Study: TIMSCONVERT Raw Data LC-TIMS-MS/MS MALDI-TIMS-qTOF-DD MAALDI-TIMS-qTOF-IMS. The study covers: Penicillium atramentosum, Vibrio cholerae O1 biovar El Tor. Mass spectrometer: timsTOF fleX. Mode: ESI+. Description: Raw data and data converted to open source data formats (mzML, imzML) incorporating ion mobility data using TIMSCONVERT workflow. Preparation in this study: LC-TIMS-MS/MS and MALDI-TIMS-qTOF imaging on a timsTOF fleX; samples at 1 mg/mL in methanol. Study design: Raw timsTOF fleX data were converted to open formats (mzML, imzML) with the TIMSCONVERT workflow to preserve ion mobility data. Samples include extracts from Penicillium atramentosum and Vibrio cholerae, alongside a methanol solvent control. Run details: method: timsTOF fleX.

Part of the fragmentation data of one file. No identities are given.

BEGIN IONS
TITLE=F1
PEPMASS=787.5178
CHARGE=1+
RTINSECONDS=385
102.0694 19
103.0793 10
109.0748 10
129.0939 9
131.0928 9
133.0888 31
147.1034 16
191.1315 11
787.5089 20
787.5266 100
END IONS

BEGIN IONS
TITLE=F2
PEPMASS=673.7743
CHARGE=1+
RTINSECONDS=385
102.0678 22
102.0694 100
109.0781 35
129.0939 24
133.0870 82
133.0888 65
177.1147 33
667.4296 25
667.7725 32
673.7807 35
END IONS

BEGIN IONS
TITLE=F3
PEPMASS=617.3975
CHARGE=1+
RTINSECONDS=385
102.0694 100
162.1089 87
182.1255 56
285.1927 60
292.1924 55
332.2089 93
335.4050 70
375.9928 53
380.9331 89
424.5220 57
END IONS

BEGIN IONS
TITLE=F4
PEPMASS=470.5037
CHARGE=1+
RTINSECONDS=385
102.0678 77
160.1131 86
184.1228 99
208.1438 100
217.1349 83
227.1537 74
228.1527 82
233.8786 87
241.1555 77
327.8481 74
END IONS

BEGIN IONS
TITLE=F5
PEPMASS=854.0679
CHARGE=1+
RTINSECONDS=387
101.0613 38
102.0694 36
109.0764 37
109.0781 48
131.0910 40
133.0870 84
133.0888 100
177.1126 43
854.0608 45
854.0701 54
END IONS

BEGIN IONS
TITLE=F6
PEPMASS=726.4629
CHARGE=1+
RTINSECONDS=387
102.0662 49
102.0678 51
133.0870 54
133.0888 100
142.0737 49
296.2011 42
403.2603 49
507.9581 59
724.4599 57
724.4684 90
END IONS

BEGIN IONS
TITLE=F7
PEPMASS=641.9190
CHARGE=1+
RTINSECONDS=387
102.0678 56
102.0694 48
124.0802 28
124.0820 33
124.0837 30
133.0870 90
133.0888 100
272.1722 39
299.8731 31
421.0226 29
END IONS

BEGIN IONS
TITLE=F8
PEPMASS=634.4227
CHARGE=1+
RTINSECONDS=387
101.0613 40
102.0678 100
109.0781 57
133.0870 93
133.0888 37
340.9671 31
354.2423 32
363.9082 31
628.0797 71
634.4243 35
END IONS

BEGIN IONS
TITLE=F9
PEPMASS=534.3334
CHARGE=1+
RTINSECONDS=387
102.0694 100
133.0870 75
173.1019 83
177.1126 61
177.1147 65
197.7863 55
235.1588 58
245.1424 63
246.8129 59
290.1753 79
END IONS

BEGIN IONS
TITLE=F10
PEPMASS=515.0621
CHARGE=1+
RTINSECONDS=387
102.0694 33
109.0781 38
124.0820 43
133.0888 100
177.1168 34
197.1312 44
226.1521 35
243.1449 36
270.1736 47
294.2001 55
END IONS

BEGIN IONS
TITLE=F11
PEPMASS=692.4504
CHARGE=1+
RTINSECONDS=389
102.0694 59
109.0764 35
133.0870 100
133.0888 39
264.1786 29
294.7045 32
330.2130 27
687.4597 27
692.4531 28
692.4573 28
END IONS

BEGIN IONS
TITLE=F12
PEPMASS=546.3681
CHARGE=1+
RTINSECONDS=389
101.0613 57
117.0911 51
133.0870 100
133.0888 49
133.0906 78
177.1147 45
198.1398 40
235.1588 45
249.1695 40
279.1934 49
END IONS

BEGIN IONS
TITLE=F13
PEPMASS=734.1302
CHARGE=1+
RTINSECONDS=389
102.0694 45
133.0870 59
133.0888 48
133.0906 41
168.1069 27
168.1090 32
494.9923 30
726.4731 26
732.1448 100
732.1490 36
END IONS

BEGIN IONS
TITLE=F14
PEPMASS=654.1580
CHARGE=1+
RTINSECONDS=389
124.0820 100
235.1564 64
329.1743 57
340.2322 70
350.8983 82
360.8939 54
441.9539 58
599.0529 54
649.1443 67
649.6436 54
END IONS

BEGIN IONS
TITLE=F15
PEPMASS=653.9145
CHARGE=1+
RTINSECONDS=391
102.0646 60
133.0870 68
133.0888 100
274.8457 31
317.7101 28
398.2620 39
502.3216 27
635.3839 31
638.6823 30
647.4262 29
END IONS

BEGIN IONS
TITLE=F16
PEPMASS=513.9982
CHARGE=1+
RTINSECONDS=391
124.0837 100
133.0870 50
133.0888 76
147.0995 43
147.1053 47
153.1050 43
190.1235 38
219.1234 40
237.1647 39
358.2300 40
END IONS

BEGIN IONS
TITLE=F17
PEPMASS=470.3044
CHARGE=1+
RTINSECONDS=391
101.0613 57
133.0870 52
133.0888 100
177.1147 60
195.1129 66
219.1351 60
249.8410 70
274.1859 51
337.2133 59
353.2348 56
END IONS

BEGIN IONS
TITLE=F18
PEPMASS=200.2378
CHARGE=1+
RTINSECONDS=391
114.1278 8
116.1439 14
116.1542 7
117.1475 4
200.2407 100
END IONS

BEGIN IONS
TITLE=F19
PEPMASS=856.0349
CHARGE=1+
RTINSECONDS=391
101.0597 26
102.0678 23
109.0781 30
124.0855 30
133.0870 92
147.1034 46
853.5575 55
853.5667 42
854.0654 100
854.0746 31
END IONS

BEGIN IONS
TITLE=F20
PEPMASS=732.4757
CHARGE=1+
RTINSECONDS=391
103.0793 54
124.0820 72
131.0892 45
133.0870 100
133.0888 68
145.0768 40
249.1720 48
299.2085 54
356.8884 40
588.3795 45
END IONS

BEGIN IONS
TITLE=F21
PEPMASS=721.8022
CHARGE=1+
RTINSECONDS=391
102.0678 49
102.0694 73
124.0820 49
124.0837 46
133.0870 100
133.0888 97
177.1147 41
721.7997 58
721.8040 52
721.8082 46
END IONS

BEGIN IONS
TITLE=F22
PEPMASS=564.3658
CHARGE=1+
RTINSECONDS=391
102.0710 98
109.0764 37
124.0820 72
133.0870 100
133.0888 40
133.0906 35
175.1161 49
177.1126 48
177.1147 40
302.6984 44
END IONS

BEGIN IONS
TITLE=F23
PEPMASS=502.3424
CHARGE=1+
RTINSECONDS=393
133.0851 51
158.0880 64
177.1126 100
242.1455 52
271.8334 51
309.8806 52
332.7160 60
377.7383 51
382.9745 57
460.3161 56
END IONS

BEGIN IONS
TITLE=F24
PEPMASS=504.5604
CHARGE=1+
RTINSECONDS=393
109.0764 100
146.0950 41
210.1206 45
224.1390 46
235.1346 40
251.1691 44
288.8390 43
294.2001 50
307.8476 52
409.2451 41
END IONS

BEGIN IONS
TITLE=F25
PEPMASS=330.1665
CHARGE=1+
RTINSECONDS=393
131.0512 100
153.0561 46
162.0586 88
172.0556 65
214.0928 73
232.0985 38
285.1713 67
312.1602 38
312.1742 49
330.1670 53
END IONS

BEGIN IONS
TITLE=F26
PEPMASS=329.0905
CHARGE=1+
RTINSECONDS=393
116.0520 8
118.0661 13
146.0645 12
245.1053 9
254.0877 8
272.0940 8
272.1227 10
329.0883 37
329.0911 29
329.0940 100
END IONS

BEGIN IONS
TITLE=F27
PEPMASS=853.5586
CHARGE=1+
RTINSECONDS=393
102.0694 52
109.0781 42
124.0802 43
124.0820 51
133.0833 48
133.0870 52
133.0888 93
146.0950 51
853.5621 100
853.5714 45
END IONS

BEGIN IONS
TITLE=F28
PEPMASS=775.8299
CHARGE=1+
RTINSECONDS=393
102.0678 63
109.0748 54
133.0888 100
133.0906 59
178.1193 50
302.7011 51
304.2069 57
403.2635 57
485.2945 50
564.3732 49
END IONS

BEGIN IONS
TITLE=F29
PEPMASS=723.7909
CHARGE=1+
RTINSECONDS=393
102.0694 35
133.0870 71
133.0888 79
721.8040 51
721.8082 53
721.8124 48
722.1394 47
722.1437 100
722.1479 66
723.7965 40
END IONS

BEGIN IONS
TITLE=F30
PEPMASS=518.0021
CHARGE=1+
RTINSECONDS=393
102.0694 100
177.1126 65
177.1147 62
184.1207 66
228.7905 56
239.8371 67
295.6900 57
321.1784 63
377.2225 56
505.6742 96
END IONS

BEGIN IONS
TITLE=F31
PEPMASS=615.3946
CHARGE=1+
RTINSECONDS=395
102.0678 100
102.0694 92
133.0870 63
258.1416 40
306.2029 35
309.7081 33
325.7085 37
338.7269 37
381.2477 36
386.8592 34
END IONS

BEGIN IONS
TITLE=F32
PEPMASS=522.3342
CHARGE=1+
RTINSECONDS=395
101.0613 31
102.0678 30
102.0694 82
109.0764 37
124.0820 61
133.0870 89
133.0888 100
146.0931 29
177.1147 72
177.1168 33
END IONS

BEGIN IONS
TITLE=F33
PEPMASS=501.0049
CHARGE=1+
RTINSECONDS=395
124.0837 100
133.0870 98
133.0888 54
147.1053 56
177.1147 72
201.1138 57
282.1585 55
283.1654 52
305.7026 65
396.2525 54
END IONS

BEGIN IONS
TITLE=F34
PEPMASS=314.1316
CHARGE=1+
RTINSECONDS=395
115.0565 8
142.0662 9
143.0757 16
158.0840 7
269.1097 8
297.1047 100
298.1025 7
298.1107 13
299.1129 8
314.1317 69
END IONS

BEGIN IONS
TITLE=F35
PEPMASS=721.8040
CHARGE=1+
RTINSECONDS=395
102.0678 58
102.0694 72
102.0710 42
133.0870 40
133.0888 31
318.8801 27
623.0679 34
721.8040 53
721.8082 72
721.8124 100
END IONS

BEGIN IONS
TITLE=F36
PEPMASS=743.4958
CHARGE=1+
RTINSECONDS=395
102.0694 35
124.0837 35
133.0797 36
133.0870 100
133.0888 70
381.2447 39
678.4197 32
681.9559 30
708.4629 31
743.4982 34
END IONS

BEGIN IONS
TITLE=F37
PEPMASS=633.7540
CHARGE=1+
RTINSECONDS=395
102.0678 32
102.0694 58
109.0764 31
124.0820 42
133.0870 45
133.0888 100
177.1147 27
177.1168 27
628.4124 24
633.7597 30
END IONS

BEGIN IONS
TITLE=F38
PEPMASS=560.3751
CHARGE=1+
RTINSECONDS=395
102.0694 92
124.0820 73
133.0888 100
133.0906 70
177.1126 53
177.1168 86
217.1349 71
257.1675 56
293.8370 64
424.0207 59
END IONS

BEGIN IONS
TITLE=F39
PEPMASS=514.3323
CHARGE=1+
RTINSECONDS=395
133.0870 100
133.0888 31
133.0906 32
206.1310 42
226.1497 31
241.1555 30
289.8658 32
317.1948 34
323.1866 46
346.9517 31
END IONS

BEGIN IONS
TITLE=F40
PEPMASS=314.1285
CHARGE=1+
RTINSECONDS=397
115.0548 30
115.0582 21
158.0860 23
297.0993 37
297.1047 92
297.1075 92
298.1052 36
298.1107 41
314.1289 100
314.1317 75
END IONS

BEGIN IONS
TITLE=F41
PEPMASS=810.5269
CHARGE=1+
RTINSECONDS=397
102.0678 100
103.0761 29
116.0843 30
131.0928 55
133.0870 35
133.0888 61
177.1105 37
177.1147 35
552.3496 32
810.5173 45
END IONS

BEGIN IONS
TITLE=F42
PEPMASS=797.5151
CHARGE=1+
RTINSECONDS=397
102.0678 100
102.0694 70
124.0820 63
124.0855 83
133.0870 70
133.0888 57
795.1772 63
795.5159 61
795.5248 60
795.8636 73
END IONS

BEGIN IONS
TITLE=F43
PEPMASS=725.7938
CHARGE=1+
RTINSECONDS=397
102.0678 53
102.0694 55
124.0820 24
131.0729 37
131.0910 23
133.0870 37
133.0888 100
723.7923 39
724.1282 55
724.1324 37
END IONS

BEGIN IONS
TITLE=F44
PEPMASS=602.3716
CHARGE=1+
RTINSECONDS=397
96.0679 86
109.0764 84
219.1140 66
231.1221 78
292.9276 62
315.2081 75
358.9662 100
397.7638 87
432.0108 66
483.5381 94
END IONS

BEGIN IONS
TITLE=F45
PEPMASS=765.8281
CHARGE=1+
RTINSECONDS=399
101.0613 28
103.0745 37
124.0837 55
129.0975 28
133.0870 100
133.0888 83
146.0950 50
155.1040 28
381.7478 26
765.8329 75
END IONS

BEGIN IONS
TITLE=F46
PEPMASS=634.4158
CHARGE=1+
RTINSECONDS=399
101.0629 31
102.0678 100
102.0694 92
109.0764 36
124.0820 74
124.0837 32
133.0870 48
133.0888 86
177.1147 37
191.1293 34
END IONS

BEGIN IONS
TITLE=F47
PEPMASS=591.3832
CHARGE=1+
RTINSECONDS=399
102.0678 86
102.0694 66
109.0764 64
146.0950 59
223.7866 55
265.8301 54
278.1382 57
327.1904 100
389.0536 62
422.4765 71
END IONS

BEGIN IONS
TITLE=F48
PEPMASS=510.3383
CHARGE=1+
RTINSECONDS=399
102.0694 34
124.0820 64
129.0921 30
133.0870 100
133.0888 39
133.0906 66
138.0993 39
190.1235 37
263.1727 31
314.2045 31
END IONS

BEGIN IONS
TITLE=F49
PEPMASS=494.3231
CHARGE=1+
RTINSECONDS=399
102.0678 34
102.0694 50
122.0659 27
133.0870 43
133.0888 100
168.1110 58
199.0997 30
221.1397 32
318.2088 27
328.2116 27
END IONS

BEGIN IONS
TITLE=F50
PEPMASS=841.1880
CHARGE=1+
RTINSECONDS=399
102.0694 42
113.0600 46
131.0910 33
144.0793 54
146.0969 100
147.1015 33
175.1370 52
328.2317 66
839.5388 31
839.5525 40
END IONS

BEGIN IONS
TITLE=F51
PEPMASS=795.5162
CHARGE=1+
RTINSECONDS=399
101.0613 27
124.0820 29
124.0837 35
131.0910 54
133.0851 28
133.0870 60
133.0888 100
177.1126 27
795.5203 35
795.5248 53
END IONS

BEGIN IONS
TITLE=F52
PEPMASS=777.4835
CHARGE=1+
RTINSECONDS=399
101.0613 84
103.0713 47
131.0910 51
133.0870 100
133.0888 49
307.2103 72
469.8137 49
775.4929 60
775.5017 65
777.4744 73
END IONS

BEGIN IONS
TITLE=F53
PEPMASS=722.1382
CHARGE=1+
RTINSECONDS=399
102.0678 38
102.0694 100
103.0777 32
109.0764 25
124.0837 32
131.0928 25
133.0870 27
133.0888 66
177.1147 47
716.4644 26
END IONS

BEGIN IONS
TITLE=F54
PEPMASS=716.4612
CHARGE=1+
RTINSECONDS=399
102.0662 100
102.0710 53
124.0820 88
133.0851 67
134.0879 61
284.8539 54
330.2216 56
330.7186 56
371.2157 49
408.2706 55
END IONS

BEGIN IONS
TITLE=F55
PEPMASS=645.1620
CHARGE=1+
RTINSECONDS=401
102.0678 100
146.0931 45
219.1187 37
265.1735 41
351.9974 37
392.2613 39
481.2993 50
512.8993 45
546.3383 40
635.9138 38
END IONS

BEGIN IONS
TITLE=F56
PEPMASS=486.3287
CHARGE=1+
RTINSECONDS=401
109.0781 39
133.0870 62
133.0888 100
146.0931 45
163.1084 41
239.1401 45
281.1798 44
303.8707 40
336.2100 47
478.7684 39
END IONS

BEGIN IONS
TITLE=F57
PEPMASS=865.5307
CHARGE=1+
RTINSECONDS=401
102.0678 51
133.0870 78
133.0888 100
143.0889 52
147.1053 87
158.0920 70
536.3340 45
541.3596 53
865.5245 49
865.5291 54
END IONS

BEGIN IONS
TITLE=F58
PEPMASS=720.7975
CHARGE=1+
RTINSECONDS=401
102.0694 42
102.0710 29
109.0748 20
109.0764 24
133.0870 45
133.0888 100
222.1584 23
285.1980 20
354.2393 17
720.8066 20
END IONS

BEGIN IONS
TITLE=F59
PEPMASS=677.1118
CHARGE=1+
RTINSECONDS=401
102.0678 46
102.0694 79
102.0710 34
124.0820 100
133.0851 32
133.0870 52
133.0888 54
133.0906 92
177.1126 32
384.0081 30
END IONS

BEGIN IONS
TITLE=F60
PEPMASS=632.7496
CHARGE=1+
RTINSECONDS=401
102.0678 100
102.0710 46
103.0761 49
124.0820 43
133.0870 62
133.0888 65
177.1147 26
177.1168 31
287.6960 36
629.6569 35
END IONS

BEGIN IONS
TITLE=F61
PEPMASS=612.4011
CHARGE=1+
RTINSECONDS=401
102.0694 88
102.0710 29
131.0729 26
133.0851 67
133.0870 100
177.1147 74
177.1168 27
274.1833 28
286.1916 29
381.2508 31
END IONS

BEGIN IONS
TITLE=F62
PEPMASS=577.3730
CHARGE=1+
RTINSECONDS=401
102.0678 86
102.0694 54
103.0761 100
133.0851 53
133.0870 57
177.1147 48
316.1993 51
323.2094 53
330.7186 52
470.3036 50
END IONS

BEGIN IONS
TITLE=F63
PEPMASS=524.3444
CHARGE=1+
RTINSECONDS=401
102.0694 45
129.0921 51
133.0888 100
177.1147 68
177.1168 48
197.1290 44
215.8143 41
230.1526 50
245.1647 52
338.8229 44
END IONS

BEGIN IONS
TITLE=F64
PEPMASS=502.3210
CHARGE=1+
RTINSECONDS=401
102.0694 100
133.0870 77
153.1030 52
153.1050 64
204.1325 52
237.1599 62
256.1599 56
285.1820 89
322.2271 53
369.8924 53
END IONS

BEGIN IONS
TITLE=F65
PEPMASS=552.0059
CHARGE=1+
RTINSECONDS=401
135.0742 53
177.1168 41
211.0929 42
219.1234 49
243.1178 100
257.8065 65
267.1664 49
313.1606 34
440.2446 38
552.0117 44
END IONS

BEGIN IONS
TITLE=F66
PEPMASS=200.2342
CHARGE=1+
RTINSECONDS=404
116.1439 91
116.1456 100
END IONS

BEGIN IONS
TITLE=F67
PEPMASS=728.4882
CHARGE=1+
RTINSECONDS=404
103.0761 100
114.0637 53
133.0888 60
246.8154 61
339.2128 60
418.2807 64
456.3105 52
726.8224 65
728.4935 62
728.4977 58
END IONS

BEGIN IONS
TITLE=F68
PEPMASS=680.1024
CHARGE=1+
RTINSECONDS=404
102.0678 100
124.0820 83
136.0549 76
289.8658 88
294.7045 75
329.7336 79
380.2549 99
398.0286 80
417.2762 96
471.5622 86
END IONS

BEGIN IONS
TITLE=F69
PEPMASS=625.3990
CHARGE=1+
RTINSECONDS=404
102.0694 96
124.0837 39
131.0892 41
133.0870 47
133.0888 100
147.1034 25
177.1147 36
301.7094 25
339.2331 25
340.8796 30
END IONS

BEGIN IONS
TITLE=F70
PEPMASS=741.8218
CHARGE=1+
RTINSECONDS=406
102.0678 24
102.0694 100
103.0761 26
133.0870 65
133.0888 63
133.0906 33
735.4838 19
735.8138 23
741.8273 34
741.8316 31
END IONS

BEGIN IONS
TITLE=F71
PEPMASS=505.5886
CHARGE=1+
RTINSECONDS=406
117.0911 34
124.0820 74
133.0870 100
151.0859 32
177.1147 32
190.1257 36
191.1315 50
209.0979 33
213.1436 52
221.1421 34
END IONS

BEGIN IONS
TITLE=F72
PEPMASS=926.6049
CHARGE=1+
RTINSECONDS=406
99.0836 51
102.0710 23
103.0777 27
109.0781 28
129.0939 61
131.0892 22
133.0870 40
133.0888 100
177.1147 24
281.1905 22
END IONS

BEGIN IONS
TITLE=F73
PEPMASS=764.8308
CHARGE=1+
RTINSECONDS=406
109.0764 87
117.0911 69
133.0851 100
177.1147 70
221.1444 51
407.2750 55
408.2674 52
417.2794 64
427.2810 57
753.4808 53
END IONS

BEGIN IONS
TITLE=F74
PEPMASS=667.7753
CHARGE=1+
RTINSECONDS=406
101.0597 39
102.0678 37
102.0694 34
124.0785 32
133.0851 41
133.0870 100
133.0888 54
667.7725 80
667.7766 38
667.7848 65
END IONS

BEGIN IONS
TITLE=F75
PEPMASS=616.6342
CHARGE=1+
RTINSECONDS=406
109.0764 48
132.0716 50
166.0765 50
233.7892 49
304.1821 61
311.1922 50
344.2108 100
368.2470 53
429.2759 48
533.3409 49
END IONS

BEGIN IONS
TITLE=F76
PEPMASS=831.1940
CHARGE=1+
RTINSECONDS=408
101.0613 35
113.0617 26
131.0693 31
133.0870 79
133.0888 100
177.1147 27
228.1456 26
540.8523 26
809.1727 37
831.1896 37
END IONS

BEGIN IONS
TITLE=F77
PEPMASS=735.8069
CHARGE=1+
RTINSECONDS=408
102.0710 61
133.0870 100
133.0888 57
160.1111 35
228.1551 37
260.8424 42
326.2192 35
339.7310 33
357.9071 34
374.7375 34
END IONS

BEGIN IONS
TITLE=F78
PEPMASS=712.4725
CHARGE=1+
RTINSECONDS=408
102.0694 100
109.0781 29
124.0820 32
133.0851 40
133.0888 47
133.0906 30
257.1701 30
633.4176 34
707.1301 31
712.4728 59
END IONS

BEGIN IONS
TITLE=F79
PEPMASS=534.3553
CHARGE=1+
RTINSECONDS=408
102.0678 66
109.0781 44
124.0820 39
133.0870 86
133.0888 74
134.0915 38
177.1126 100
197.1290 57
396.9354 36
442.7914 36
END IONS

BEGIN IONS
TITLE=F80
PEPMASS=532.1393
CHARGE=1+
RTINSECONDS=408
124.0802 51
133.0870 100
133.0888 96
133.0906 49
146.0988 56
177.1189 50
228.1503 60
324.7140 55
425.8971 52
508.5531 49
END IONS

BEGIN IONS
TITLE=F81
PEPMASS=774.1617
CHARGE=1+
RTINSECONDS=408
101.0613 65
102.0694 55
102.0710 46
133.0851 42
133.0870 100
133.0906 34
221.1397 33
772.1564 34
772.1608 55
772.4945 32
END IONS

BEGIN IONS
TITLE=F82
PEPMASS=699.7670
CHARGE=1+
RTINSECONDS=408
109.0748 51
115.0769 54
133.0888 100
319.8855 38
345.9810 45
444.0293 39
498.3062 76
508.3215 44
646.4294 39
698.1284 62
END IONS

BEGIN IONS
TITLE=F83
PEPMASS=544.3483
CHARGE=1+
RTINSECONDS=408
124.0837 42
133.0851 31
133.0870 100
133.0888 99
146.0950 60
146.0969 44
177.1126 43
184.1207 39
191.1315 27
191.1337 23
END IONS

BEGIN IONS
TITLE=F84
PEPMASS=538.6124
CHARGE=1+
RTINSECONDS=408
117.0945 100
133.0888 88
197.1312 52
250.1658 67
283.7987 64
293.8343 57
303.1824 71
381.2508 52
404.2510 59
405.9813 59
END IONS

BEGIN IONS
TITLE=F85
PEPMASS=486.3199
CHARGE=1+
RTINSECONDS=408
102.0726 55
133.0870 100
155.1040 53
206.1492 63
221.1374 51
231.1461 53
240.8047 57
279.6926 68
289.1882 60
461.7513 64
END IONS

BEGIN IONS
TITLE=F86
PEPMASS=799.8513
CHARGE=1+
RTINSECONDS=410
99.0821 15
103.0761 16
113.0600 18
131.0928 21
133.0870 55
133.0888 100
133.0906 25
146.0969 18
177.1147 31
799.8541 29
END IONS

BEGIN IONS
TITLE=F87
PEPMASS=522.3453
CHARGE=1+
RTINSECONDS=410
109.0764 67
129.0921 63
133.0870 56
133.0888 100
219.1421 46
244.8308 47
305.1861 46
343.2382 46
425.2549 44
479.2976 43
END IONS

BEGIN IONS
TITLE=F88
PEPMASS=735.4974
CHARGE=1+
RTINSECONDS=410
103.0793 38
131.1091 43
133.0870 34
133.0888 100
713.4222 34
726.9844 34
735.4924 37
735.4966 52
735.5009 58
735.5052 46
END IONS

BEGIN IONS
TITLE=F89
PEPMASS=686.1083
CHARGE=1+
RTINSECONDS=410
102.0662 23
102.0678 32
102.0694 60
109.0764 24
109.0781 23
109.0797 28
133.0870 100
133.0888 48
348.2303 23
367.2348 25
END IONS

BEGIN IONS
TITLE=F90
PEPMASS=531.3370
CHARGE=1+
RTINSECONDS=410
102.0694 39
124.0820 29
131.0910 22
133.0870 33
133.0888 100
146.0969 27
147.1053 25
177.1147 50
177.1168 24
235.1588 24
END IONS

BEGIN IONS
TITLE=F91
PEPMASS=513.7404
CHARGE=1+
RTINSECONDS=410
133.0870 100
240.1577 73
267.8410 65
275.1733 69
287.1629 63
305.1613 64
308.1638 63
309.7804 74
323.2065 63
392.2394 94
END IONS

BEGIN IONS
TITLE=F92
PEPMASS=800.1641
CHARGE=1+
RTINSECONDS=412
116.0707 27
131.0910 25
133.0851 60
133.0888 100
133.0961 27
177.1126 28
510.3329 38
585.8752 27
604.7209 31
640.7487 29
END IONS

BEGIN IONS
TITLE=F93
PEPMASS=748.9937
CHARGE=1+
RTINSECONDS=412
102.0678 77
109.0764 60
109.0781 100
177.1168 54
287.1897 51
295.2093 55
309.7109 50
394.9921 55
528.8506 85
747.4893 81
END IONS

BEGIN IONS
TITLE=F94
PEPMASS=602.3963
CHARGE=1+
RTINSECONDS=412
102.0694 100
109.0781 40
113.0600 39
133.0870 41
133.0888 69
133.0906 34
153.1011 45
191.1293 44
250.1608 38
359.2357 38
END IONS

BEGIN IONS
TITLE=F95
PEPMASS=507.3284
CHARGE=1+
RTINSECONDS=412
124.0820 44
124.0837 34
131.0892 96
133.0906 48
146.0931 34
164.0968 35
175.1140 34
190.1235 38
199.1198 65
204.1370 100
END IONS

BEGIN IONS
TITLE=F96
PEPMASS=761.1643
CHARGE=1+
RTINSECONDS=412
102.0678 36
102.0694 31
103.0761 20
103.0777 35
124.0820 25
133.0870 100
133.0888 40
133.0906 47
177.1147 25
761.1738 31
END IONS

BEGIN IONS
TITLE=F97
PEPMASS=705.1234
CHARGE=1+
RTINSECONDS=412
102.0694 48
109.0764 30
109.0781 37
124.0820 36
124.0837 54
133.0870 87
133.0888 100
177.1126 20
264.1786 20
703.4664 22
END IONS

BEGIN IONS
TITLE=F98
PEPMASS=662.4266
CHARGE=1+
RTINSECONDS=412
102.0694 70
109.0764 44
109.0781 88
117.0928 38
133.0870 77
133.0888 85
177.1126 84
177.1147 100
204.1393 43
379.2325 39
END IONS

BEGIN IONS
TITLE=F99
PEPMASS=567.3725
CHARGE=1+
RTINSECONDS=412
102.0694 100
102.0710 34
109.0781 40
133.0851 56
133.0888 100
133.0906 43
160.1131 40
177.1147 84
235.1588 41
308.2082 48
END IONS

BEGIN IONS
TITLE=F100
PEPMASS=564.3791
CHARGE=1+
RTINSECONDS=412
101.0613 38
102.0694 63
109.0781 71
133.0870 98
177.1147 100
234.8318 40
235.1564 44
295.2038 34
323.2094 31
338.2297 46
END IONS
